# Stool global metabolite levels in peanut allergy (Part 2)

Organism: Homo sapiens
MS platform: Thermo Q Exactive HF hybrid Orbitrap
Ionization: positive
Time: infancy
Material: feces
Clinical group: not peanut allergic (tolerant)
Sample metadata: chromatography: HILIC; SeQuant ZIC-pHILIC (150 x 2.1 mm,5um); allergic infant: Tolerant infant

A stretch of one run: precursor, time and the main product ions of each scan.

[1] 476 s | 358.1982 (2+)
69.0707 (8)
70.0659 (22)
84.0451 (19)
86.0971 (49)
116.0710 (20)
132.1022 (91)
181.0962 (3)
209.0923 (5)
227.1028 (100)
358.1970 (3)

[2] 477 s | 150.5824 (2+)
79.0185 (5)
81.0343 (32)
82.0376 (18)
95.0499 (71)
96.0530 (47)
120.0448 (16)
121.0483 (12)
125.0059 (100)
126.0093 (77)
128.0535 (12)
131.8863 (5)
170.0639 (6)
171.0659 (6)
300.3216 (8)

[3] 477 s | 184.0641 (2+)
58.0663 (2)
60.0817 (15)
86.0973 (3)
96.0449 (3)
104.1076 (74)
138.0915 (2)
166.0507 (3)
184.0640 (100)

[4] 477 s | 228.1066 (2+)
56.0504 (7)
57.0537 (4)
70.0660 (51)
71.0692 (27)
76.6043 (2)
79.9749 (2)
84.0451 (58)
85.0484 (43)
116.0710 (72)
117.0745 (69)
182.1007 (23)
210.0217 (5)
210.0959 (21)
228.1065 (100)

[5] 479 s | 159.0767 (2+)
70.0660 (100)
113.0714 (66)
114.0553 (9)
116.0710 (20)
141.0658 (4)
159.0764 (17)

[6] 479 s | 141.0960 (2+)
81.0454 (42)
95.0609 (18)
123.0556 (100)

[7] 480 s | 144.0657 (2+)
56.0504 (11)
68.0504 (3)
70.0660 (17)
80.0658 (2)
80.1771 (2)
83.6591 (2)
85.0290 (3)
87.6118 (2)
98.0607 (100)
98.0971 (12)
116.0710 (10)
126.0552 (6)
144.0657 (39)
159.0588 (2)

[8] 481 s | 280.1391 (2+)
55.0551 (5)
72.0816 (11)
84.0815 (10)
87.0323 (4)
97.0289 (3)
112.0396 (3)
118.0866 (8)
130.0865 (15)
198.1124 (3)
216.1233 (21)
234.1337 (12)
244.1182 (28)
262.1287 (100)
280.1400 (21)

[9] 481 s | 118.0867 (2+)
58.0660 (6)
59.0738 (5)
72.0816 (100)
118.0866 (55)

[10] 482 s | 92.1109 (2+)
51.1716 (2)
56.0133 (4)
60.0576 (4)
61.0651 (22)
62.0734 (4)
64.4088 (2)
73.0339 (3)
74.0874 (75)
75.7122 (3)
79.0747 (3)
86.3538 (4)
92.1108 (100)
94.8338 (3)

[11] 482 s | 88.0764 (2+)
70.0659 (26)
88.0764 (100)

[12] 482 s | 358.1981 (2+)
57.0344 (4)
69.0707 (8)
70.0660 (25)
84.0451 (18)
86.0971 (54)
116.0709 (20)
132.1020 (98)
181.0971 (3)
209.0928 (4)
227.1026 (100)
323.0970 (13)
358.1959 (6)

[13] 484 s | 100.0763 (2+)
55.0552 (1)
56.0504 (12)
72.0817 (2)
82.0659 (4)
100.0763 (100)

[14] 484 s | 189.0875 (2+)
58.0660 (8)
60.0453 (6)
84.0451 (60)
86.0607 (18)
102.0556 (30)
126.0551 (16)
130.0501 (100)
143.0818 (9)
145.0609 (16)
147.0765 (7)
161.0922 (6)
171.0764 (6)
172.0604 (18)
189.0872 (15)

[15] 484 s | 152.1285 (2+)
56.0504 (3)
59.0500 (100)
73.0655 (14)
76.6644 (2)
79.0549 (3)
79.9475 (2)
79.9520 (2)
89.0602 (3)
91.4945 (2)
106.0489 (8)
117.0913 (18)
134.0602 (23)
135.0286 (3)
135.1015 (11)

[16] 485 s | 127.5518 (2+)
79.0187 (9)
81.0342 (50)
94.0419 (13)
95.0498 (32)
117.0487 (7)
120.0445 (19)
125.0059 (100)

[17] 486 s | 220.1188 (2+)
60.0452 (19)
79.0551 (20)
81.0342 (9)
95.0499 (9)
97.0655 (10)
107.0497 (9)
124.0764 (13)
125.0598 (22)
142.0867 (14)
143.0704 (14)
178.1077 (26)
184.0968 (11)
202.1076 (48)
220.1181 (100)

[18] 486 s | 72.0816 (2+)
55.0551 (1)
70.0659 (1)
72.0816 (100)

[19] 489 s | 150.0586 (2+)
56.0504 (72)
61.0115 (51)
74.0244 (6)
81.0342 (25)
87.0270 (9)
94.0418 (6)
95.0498 (51)
102.0555 (23)
104.0534 (100)
120.0447 (9)
125.0058 (68)
127.5517 (6)
133.0320 (67)
150.0583 (20)

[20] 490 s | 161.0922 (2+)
79.5550 (3)
79.6532 (2)
79.7034 (3)
86.3623 (2)
86.3675 (2)
87.1314 (3)
90.0556 (100)
95.6112 (2)
95.6179 (2)
100.0760 (23)
107.8794 (3)
115.0868 (19)
115.0954 (9)
161.0914 (68)

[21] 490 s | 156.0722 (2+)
60.0574 (83)
63.0182 (52)
77.0281 (6)
78.0679 (4)
91.0404 (8)
107.0659 (21)
109.0638 (100)
138.0486 (71)
156.0725 (25)

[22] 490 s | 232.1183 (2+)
69.0344 (3)
70.0660 (14)
81.0343 (4)
100.0764 (4)
116.0712 (4)
126.0915 (9)
128.0710 (3)
148.0608 (4)
168.1022 (8)
186.1129 (9)
196.0968 (9)
214.1076 (100)
232.1185 (37)

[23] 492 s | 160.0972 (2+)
62.0067 (5)
70.0659 (18)
71.0693 (3)
90.0378 (4)
96.0814 (4)
114.0560 (4)
114.0918 (100)
142.0867 (4)
160.0970 (79)

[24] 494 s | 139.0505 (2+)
66.0348 (4)
68.0505 (2)
74.0875 (8)
92.1109 (74)
93.0453 (32)
95.0609 (12)
97.0404 (2)
121.0400 (58)
139.0503 (100)

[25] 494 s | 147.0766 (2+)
58.0661 (10)
69.0345 (11)
73.0405 (5)
79.3128 (3)
79.3585 (4)
82.9241 (3)
84.0451 (16)
86.0607 (39)
104.0712 (20)
107.8830 (3)
112.0399 (12)
123.9642 (4)
129.0661 (100)
130.0504 (9)

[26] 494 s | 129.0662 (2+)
56.0140 (26)
56.0503 (3)
58.0660 (41)
69.0344 (64)
73.0403 (16)
84.0451 (81)
84.0816 (41)
86.0608 (100)
101.0713 (5)
112.0397 (17)
129.0662 (50)

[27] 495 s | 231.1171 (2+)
70.0659 (12)
71.0500 (2)
71.0693 (8)
72.0532 (1)
84.0814 (3)
90.0558 (1)
115.0872 (1)
116.0906 (2)
129.1021 (2)
159.0766 (1)
160.0799 (2)
185.1113 (3)
213.1065 (2)
231.1169 (100)

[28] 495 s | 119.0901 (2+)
72.0816 (26)
73.0849 (100)
119.0902 (29)

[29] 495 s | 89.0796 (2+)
71.0693 (15)
72.0816 (100)
89.0797 (61)

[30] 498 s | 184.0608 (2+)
70.0661 (3)
94.0296 (3)
96.0452 (3)
104.1075 (7)
110.0718 (7)
112.0397 (64)
140.0344 (97)
156.0770 (8)
166.0499 (2)
184.0606 (100)
